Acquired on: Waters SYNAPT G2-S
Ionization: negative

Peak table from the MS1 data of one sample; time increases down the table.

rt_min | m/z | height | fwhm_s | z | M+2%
7.15 | 373.109 | 1.6e4 | 7 | - | -
7.15 | 565.158 | 1.6e4 | 6 | 1 | 18
7.15 | 519.153 | 1.3e4 | 6 | 1 | -
7.15 | 334.100 | 1.3e4 | 11 | - | -
7.15 | 236.093 | 1.3e4 | 4 | - | -
7.15 | 254.104 | 1.2e4 | 4 | - | -
7.15 | 433.089 | 1.1e4 | 5 | - | -
7.15 | 452.152 | 1.0e4 | 5 | - | -
7.15 | 312.018 | 9.3e3 | 4 | - | -
7.15 | 260.114 | 8.9e3 | 5 | - | -
7.15 | 320.118 | 8.3e3 | 9 | - | -
7.15 | 185.027 | 6.3e3 | 4 | - | -
7.15 | 301.128 | 5.4e3 | 11 | - | -
7.15 | 299.161 | 5.3e3 | 5 | - | -
7.15 | 325.130 | 5.3e3 | 9 | - | -
7.15 | 303.998 | 4.8e3 | 9 | - | -
7.15 | 787.135 | 4.4e3 | 4 | - | -
7.15 | 353.129 | 3.6e3 | 19 | - | -
7.15 | 260.150 | 3.4e3 | 4 | - | -
7.15 | 417.175 | 3.3e3 | 4 | - | -
7.15 | 391.161 | 3.2e3 | 7 | - | -
7.15 | 248.097 | 3.1e3 | 9 | - | -
7.17 | 373.018 | 2.8e4 | 5 | - | -
7.17 | 291.000 | 2.3e4 | 6 | 1 | -
7.17 | 350.099 | 2.0e4 | 7 | - | -
7.17 | 355.050 | 1.9e4 | 7 | 1 | -
7.17 | 309.156 | 1.8e4 | 4 | - | -
7.17 | 291.051 | 1.4e4 | 5 | - | -
7.17 | 229.102 | 1.2e4 | 5 | - | -
7.17 | 390.130 | 1.2e4 | 6 | - | -
7.17 | 302.070 | 1.1e4 | 6 | - | -
7.17 | 260.093 | 1.1e4 | 4 | - | -
7.17 | 331.136 | 1.1e4 | 6 | - | -
7.17 | 509.241 | 8.7e3 | 4 | - | -
7.17 | 235.118 | 8.7e3 | 11 | - | -
7.17 | 377.146 | 8.6e3 | 17 | - | -
7.17 | 386.140 | 8.5e3 | 4 | - | -
7.17 | 621.205 | 8.2e3 | 4 | - | -
7.17 | 322.095 | 7.5e3 | 7 | - | -
7.17 | 406.174 | 7.2e3 | 7 | - | -
